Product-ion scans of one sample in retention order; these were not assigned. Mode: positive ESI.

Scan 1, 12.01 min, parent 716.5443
123.1218[4%]
135.1213[5%]
184.0811[29%]
239.2461[9%]
264.2791[5%]
306.2883[9%]
339.3040[4%]
575.5240[100%]
576.5226[34%]
577.5306[19%]

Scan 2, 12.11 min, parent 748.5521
184.0807[100%]
185.0826[6%]
266.2954[5%]
279.2770[6%]
364.2742[10%]
385.2865[40%]
386.2889[14%]
605.5689[21%]
606.5730[7%]
746.6252[4%]

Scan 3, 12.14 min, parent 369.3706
107.0922[22%]
109.1069[30%]
121.1100[22%]
135.1255[24%]
147.1259[100%]
161.1424[68%]
175.1568[42%]
189.1757[21%]
215.1918[21%]
369.3715[36%]

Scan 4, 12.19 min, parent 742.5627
109.1070[10%]
184.0811[56%]
263.2459[7%]
265.2625[7%]
306.2914[8%]
601.5380[100%]
602.5415[42%]
603.5526[39%]
604.5574[10%]
605.5715[16%]

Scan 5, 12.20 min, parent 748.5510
184.0813[100%]
185.0814[8%]
361.2854[10%]
385.2858[29%]
386.2892[6%]
604.5565[4%]
605.5689[31%]
606.5696[11%]
607.5754[5%]
746.6269[5%]

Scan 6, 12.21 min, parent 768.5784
164.0157[6%]
184.0809[100%]
185.0838[8%]
339.3013[8%]
341.3164[8%]
625.5368[11%]
626.5380[8%]
627.5568[23%]
628.5568[10%]
629.5681[7%]

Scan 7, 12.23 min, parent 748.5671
184.0843[100%]
185.0876[8%]
361.2936[8%]
385.2956[16%]
603.5638[5%]
604.5701[6%]
605.5811[33%]
606.5836[14%]
607.5879[5%]
746.6441[7%]

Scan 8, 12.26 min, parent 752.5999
119.0945[22%]
146.9906[46%]
184.0842[100%]
203.1909[22%]
361.2929[82%]
362.2957[24%]
363.3083[47%]
392.3146[36%]
571.5006[32%]
695.4993[26%]

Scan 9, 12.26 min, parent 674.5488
121.1092[9%]
178.1108[8%]
266.2998[15%]
279.2837[13%]
280.2781[8%]
282.2931[8%]
311.2745[100%]
312.2819[28%]
313.2847[12%]
364.2789[21%]

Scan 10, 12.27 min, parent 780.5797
146.9887[100%]
184.0813[89%]
389.3199[13%]
575.5240[25%]
576.5294[10%]
597.5058[55%]
598.5082[22%]
721.5031[44%]
722.5054[20%]
780.5787[55%]

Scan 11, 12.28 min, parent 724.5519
135.1228[12%]
184.0814[15%]
203.1873[19%]
266.2945[15%]
279.2788[14%]
361.2869[100%]
362.2922[29%]
364.2751[33%]
365.2744[7%]
583.5285[10%]

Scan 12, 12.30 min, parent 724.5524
107.0906[9%]
184.0803[13%]
203.1878[16%]
266.2943[9%]
269.2367[9%]
279.2791[19%]
361.2865[100%]
362.2899[24%]
364.2740[26%]
583.5310[13%]

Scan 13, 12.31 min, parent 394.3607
134.1025[14%]
135.1069[2%]
184.0784[2%]
282.2259[1%]
307.2094[1%]
322.2636[2%]
323.2712[3%]
324.2776[1%]
382.2456[1%]
394.3611[100%]

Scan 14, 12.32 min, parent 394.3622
134.1030[17%]
135.1059[2%]
146.9666[1%]
245.0466[1%]
282.2303[1%]
322.2639[4%]
323.2727[4%]
324.2764[1%]
392.0828[1%]
394.3617[100%]

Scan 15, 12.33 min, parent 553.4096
263.2067[9%]
264.2080[6%]
312.1868[3%]
313.1925[100%]
314.1963[22%]
315.1896[9%]
327.6781[3%]
416.0430[3%]
551.6625[4%]
553.4088[33%]

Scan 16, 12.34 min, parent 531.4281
105.0062[100%]
106.0040[17%]
107.0036[16%]
109.1073[17%]
113.0691[12%]
177.0400[11%]
195.0473[12%]
273.2026[17%]
345.2194[12%]
346.2262[15%]

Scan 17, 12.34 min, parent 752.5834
184.0801[60%]
266.2953[16%]
361.2853[66%]
362.2909[19%]
364.2728[20%]
387.3035[100%]
388.3054[34%]
389.3159[19%]
392.3073[27%]
611.5623[20%]

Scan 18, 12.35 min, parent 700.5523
95.0903[6%]
184.0802[14%]
266.2921[8%]
279.2787[17%]
313.2868[6%]
337.2863[100%]
338.2897[22%]
339.3005[7%]
364.2726[19%]
560.5336[5%]

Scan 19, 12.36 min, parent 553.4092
167.1139[6%]
231.0926[6%]
263.2109[9%]
301.3116[7%]
310.3428[8%]
313.1933[100%]
313.2548[11%]
314.2014[18%]
551.3653[8%]
553.4073[36%]

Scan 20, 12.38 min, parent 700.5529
95.0913[4%]
263.2474[6%]
266.2941[7%]
279.2799[10%]
337.2877[100%]
338.2912[23%]
339.2978[5%]
364.2755[17%]
559.5284[8%]
560.5314[4%]

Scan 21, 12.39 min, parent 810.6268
146.9886[20%]
184.0817[100%]
185.0847[8%]
605.5751[7%]
606.5776[4%]
627.5539[11%]
751.5530[9%]
752.5587[4%]
808.6134[8%]
810.6271[16%]

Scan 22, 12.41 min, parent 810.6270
146.9881[30%]
184.0818[100%]
185.0843[11%]
605.5734[11%]
627.5563[15%]
628.5571[7%]
751.5515[15%]
752.5558[6%]
808.6107[7%]
810.6254[16%]

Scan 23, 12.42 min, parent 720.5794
120.9730[11%]
164.0163[11%]
184.0815[100%]
185.0848[11%]
269.2386[5%]
279.2806[10%]
361.2899[16%]
439.2386[5%]
679.4876[10%]
720.5847[6%]

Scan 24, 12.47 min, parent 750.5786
171.1275[14%]
184.0838[53%]
203.1924[20%]
307.3193[13%]
361.2912[100%]
362.2952[33%]
387.3066[20%]
390.2981[24%]
606.5848[18%]
609.5510[22%]

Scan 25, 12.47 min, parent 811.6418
146.9903[59%]
184.0842[100%]
185.0871[9%]
605.5818[12%]
606.5842[10%]
627.5610[19%]
629.5757[9%]
751.5565[23%]
808.6187[13%]
811.6452[11%]

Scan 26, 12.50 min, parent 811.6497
146.9921[57%]
184.0854[100%]
185.0879[12%]
605.5845[10%]
606.5927[10%]
627.5688[15%]
628.5698[13%]
749.5504[7%]
751.5660[14%]
811.6536[11%]

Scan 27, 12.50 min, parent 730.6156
184.0859[100%]
185.0853[8%]
337.2957[34%]
338.2975[15%]
339.3105[47%]
340.3135[16%]
367.3405[9%]
392.3165[20%]
550.5853[8%]
589.5567[16%]

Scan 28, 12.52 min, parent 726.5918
119.0945[9%]
266.3025[11%]
292.3171[9%]
337.2978[100%]
338.3009[15%]
339.3112[11%]
361.2984[25%]
363.3130[11%]
364.2849[12%]
390.3031[11%]

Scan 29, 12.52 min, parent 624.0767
331.9788[3%]
393.9980[5%]
416.0050[4%]
456.0201[3%]
476.0231[5%]
478.0212[7%]
540.0435[15%]
558.0545[5%]
622.0721[100%]
624.0750[3%]

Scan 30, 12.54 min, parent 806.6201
146.9925[100%]
184.0875[34%]
601.5624[17%]
602.5610[10%]
623.5427[40%]
624.5447[21%]
625.5519[10%]
747.5429[28%]
748.5488[18%]
806.6228[39%]

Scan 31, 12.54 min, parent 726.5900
95.0934[8%]
292.3211[12%]
306.3017[8%]
337.2961[100%]
338.2985[21%]
339.3137[27%]
361.2974[14%]
362.2980[8%]
364.2888[9%]
390.3000[19%]

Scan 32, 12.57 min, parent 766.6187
133.1147[5%]
146.9943[7%]
148.1300[4%]
184.0871[100%]
185.0891[12%]
585.5087[7%]
627.5696[11%]
628.5798[7%]
709.5532[5%]
764.6498[6%]

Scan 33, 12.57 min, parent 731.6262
123.1273[9%]
184.0864[100%]
247.2537[11%]
307.3193[9%]
308.3165[10%]
337.2981[21%]
339.3106[49%]
340.3118[19%]
392.3118[18%]
589.5587[10%]

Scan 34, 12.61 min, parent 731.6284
125.0100[11%]
184.0873[100%]
265.2708[10%]
307.3217[18%]
338.3027[20%]
339.3127[100%]
340.3162[19%]
367.3432[17%]
392.3178[36%]
589.5580[11%]

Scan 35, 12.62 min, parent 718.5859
97.0742[9%]
155.0240[9%]
184.0870[77%]
239.2592[12%]
265.2734[10%]
313.3021[12%]
575.5435[17%]
577.5561[100%]
578.5601[48%]
579.5614[17%]

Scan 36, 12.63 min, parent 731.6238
107.0976[16%]
184.0874[100%]
265.2691[12%]
307.3255[14%]
337.3001[18%]
338.3024[25%]
339.3107[83%]
340.3113[44%]
364.3185[16%]
392.3210[13%]

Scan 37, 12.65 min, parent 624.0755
393.9991[5%]
414.0017[3%]
416.0000[3%]
456.0160[3%]
476.0239[5%]
478.0196[6%]
540.0411[16%]
558.0521[7%]
622.0706[100%]
624.0722[5%]

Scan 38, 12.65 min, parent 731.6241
107.0954[12%]
184.0874[56%]
251.2571[11%]
294.3346[13%]
307.3204[12%]
337.2939[18%]
338.2949[18%]
339.3119[100%]
340.3140[23%]
591.5595[15%]

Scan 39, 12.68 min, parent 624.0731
331.9745[4%]
393.9963[4%]
414.0036[3%]
456.0177[4%]
476.0224[4%]
478.0213[8%]
540.0406[15%]
558.0516[7%]
622.0690[100%]
624.0709[3%]

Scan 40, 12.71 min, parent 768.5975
98.9905[20%]
109.1086[16%]
184.0870[58%]
203.1918[28%]
341.3273[88%]
361.2935[17%]
627.5698[100%]
628.5723[70%]
628.6961[18%]
630.5745[18%]

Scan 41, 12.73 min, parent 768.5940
105.0759[19%]
184.0864[52%]
267.2886[17%]
341.3192[60%]
342.3264[33%]
389.3275[17%]
625.5574[16%]
627.5665[100%]
628.5731[51%]
629.5773[36%]

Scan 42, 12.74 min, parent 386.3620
97.1063[10%]
105.0835[10%]
141.0629[10%]
149.1389[11%]
184.0854[17%]
213.2542[10%]
314.2195[11%]
338.3839[10%]
370.3340[11%]
386.3623[100%]

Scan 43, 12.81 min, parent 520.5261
109.1051[9%]
137.1450[8%]
140.0774[9%]
183.1324[8%]
213.0644[8%]
252.2743[13%]
263.2687[9%]
264.2794[100%]
265.2817[12%]
282.2885[13%]

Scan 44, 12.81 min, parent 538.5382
252.2773[10%]
253.2798[3%]
264.2787[100%]
265.2834[19%]
266.2867[3%]
282.2908[17%]
283.2944[4%]
520.5334[3%]

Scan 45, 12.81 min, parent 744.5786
163.1569[14%]
184.0812[100%]
265.2626[10%]
266.2703[19%]
303.2433[12%]
603.5524[71%]
604.5591[44%]
605.5710[49%]
606.5819[12%]
664.0604[16%]

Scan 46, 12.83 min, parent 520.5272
108.0882[6%]
109.1093[5%]
252.2832[12%]
264.2801[100%]
265.2816[16%]
270.1657[7%]
282.2910[21%]
282.3264[5%]
283.3480[5%]
347.1913[5%]

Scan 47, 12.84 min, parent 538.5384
252.2782[13%]
253.2815[3%]
264.2790[100%]
265.2833[17%]
266.2849[3%]
282.2896[17%]
283.2927[4%]
502.5173[3%]
520.5275[3%]

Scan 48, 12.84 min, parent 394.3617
77.9905[10%]
118.9804[10%]
134.1029[48%]
155.1107[10%]
159.0119[10%]
173.1445[12%]
184.0797[16%]
185.0961[11%]
270.1314[11%]
394.3600[100%]

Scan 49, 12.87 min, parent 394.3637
143.0869[10%]
149.0325[11%]
181.0332[12%]
184.0860[16%]
205.1354[11%]
221.1317[11%]
232.2254[10%]
322.2595[18%]
347.2321[16%]
394.3636[100%]

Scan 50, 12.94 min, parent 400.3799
83.9460[10%]
113.9528[11%]
117.9771[9%]
149.0645[8%]
184.0880[12%]
249.3028[8%]
285.1345[9%]
333.2908[10%]
358.0126[9%]
400.3829[100%]

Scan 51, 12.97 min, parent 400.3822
102.0679[9%]
172.1511[8%]
216.9701[8%]
240.3024[10%]
339.0095[8%]
355.2115[10%]
370.3136[8%]
385.3539[13%]
398.3511[8%]
400.3827[100%]

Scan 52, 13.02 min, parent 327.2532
100.0824[7%]
117.9675[7%]
144.1106[7%]
150.0408[8%]
186.2311[10%]
187.1283[7%]
187.2386[6%]
188.1004[8%]
288.1935[7%]
327.2543[100%]

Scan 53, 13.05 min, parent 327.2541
100.0848[7%]
100.1027[10%]
140.1560[8%]
189.0239[8%]
233.0185[8%]
236.9097[8%]
246.1122[11%]
284.3170[8%]
325.2402[12%]
327.2551[100%]

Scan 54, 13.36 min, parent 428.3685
158.9562[7%]
173.1223[5%]
190.0023[6%]
194.9884[5%]
226.9464[6%]
227.1680[5%]
247.1747[5%]
311.2842[5%]
327.0644[6%]
428.3691[100%]

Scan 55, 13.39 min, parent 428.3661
143.0784[5%]
150.9736[5%]
164.0708[6%]
237.1337[4%]
246.1777[5%]
327.1171[6%]
370.1649[4%]
413.3419[6%]
426.2204[6%]
428.3659[100%]

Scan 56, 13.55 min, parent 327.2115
116.9721[13%]
118.9626[10%]
124.1060[10%]
192.8729[10%]
194.7947[10%]
230.8502[10%]
231.8584[13%]
233.8845[10%]
325.1960[11%]
327.2090[100%]

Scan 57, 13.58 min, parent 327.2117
73.9587[9%]
97.0600[8%]
158.9618[8%]
187.2199[8%]
214.2443[8%]
220.8613[12%]
233.8879[15%]
234.8463[9%]
325.1943[11%]
327.2128[100%]

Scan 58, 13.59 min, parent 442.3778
196.8892[9%]
199.1437[12%]
203.1015[7%]
210.1904[11%]
315.1784[8%]
345.2336[9%]
372.1496[8%]
399.2140[8%]
439.4085[9%]
442.3786[100%]

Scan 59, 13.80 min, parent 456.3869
118.0906[11%]
166.9280[11%]
231.1574[9%]
287.1366[9%]
315.1484[10%]
319.1235[9%]
343.1589[9%]
429.2932[10%]
442.3602[9%]
456.3854[100%]

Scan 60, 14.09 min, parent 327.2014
117.9424[9%]
137.0863[10%]
158.9611[11%]
186.2074[11%]
215.8752[12%]
230.8552[9%]
231.1063[9%]
243.8711[15%]
325.1931[13%]
327.1997[100%]

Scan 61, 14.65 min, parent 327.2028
145.0179[9%]
149.0114[9%]
158.9803[9%]
203.0764[9%]
210.8746[10%]
212.8678[13%]
215.8727[15%]
232.8441[12%]
243.8645[14%]
327.2013[100%]

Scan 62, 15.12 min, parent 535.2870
103.0045[7%]
141.0241[7%]
261.0878[8%]
271.1500[13%]
298.0829[9%]
301.2313[8%]
415.7879[9%]
440.0620[7%]
533.0020[7%]
535.2828[100%]

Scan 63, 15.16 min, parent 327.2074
133.9674[12%]
158.9539[20%]
193.8535[12%]
208.0184[12%]
215.8771[17%]
216.8761[20%]
218.8845[17%]
245.8666[14%]
325.1976[18%]
327.2090[100%]

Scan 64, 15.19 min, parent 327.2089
158.9522[13%]
186.2104[12%]
215.8788[21%]
220.8539[17%]
230.8489[31%]
230.8719[20%]
254.1563[12%]
283.0683[12%]
325.1973[26%]
327.2076[100%]

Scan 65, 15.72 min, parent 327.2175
189.0045[10%]
193.8654[12%]
202.8548[14%]
210.8720[13%]
215.8811[20%]
216.8822[11%]
233.8921[12%]
263.8754[12%]
325.1988[18%]
327.2166[100%]

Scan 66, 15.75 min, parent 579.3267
132.9884[13%]
183.0597[13%]
327.2187[14%]
327.2470[13%]
338.0211[12%]
338.3611[12%]
343.2138[11%]
347.0490[12%]
529.8707[13%]
579.3253[100%]

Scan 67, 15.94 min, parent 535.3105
111.0377[14%]
127.0114[14%]
158.9601[18%]
183.0617[11%]
184.9816[14%]
193.1341[12%]
253.2130[14%]
315.1847[15%]
401.2457[12%]
535.3104[100%]

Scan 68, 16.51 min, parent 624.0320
331.9543[3%]
393.9701[5%]
413.9769[3%]
455.9864[3%]
475.9941[4%]
477.9886[5%]
540.0050[14%]
558.0135[5%]
622.0291[100%]
624.0326[4%]

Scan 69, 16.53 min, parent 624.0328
331.9543[3%]
393.9707[4%]
415.9714[3%]
455.9868[4%]
475.9936[5%]
477.9890[6%]
540.0051[15%]
558.0126[6%]
622.0295[100%]
624.0347[3%]

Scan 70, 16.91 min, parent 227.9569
97.9695[51%]
100.9326[59%]
114.9722[25%]
117.9358[48%]
118.9424[68%]
135.9442[22%]
141.9600[22%]
145.9322[100%]
161.9468[17%]
163.9413[42%]

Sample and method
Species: Homo sapiens
Instrument: maXis
Preparation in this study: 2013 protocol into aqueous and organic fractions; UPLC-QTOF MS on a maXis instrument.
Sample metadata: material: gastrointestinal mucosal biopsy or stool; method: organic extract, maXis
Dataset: Human dataset
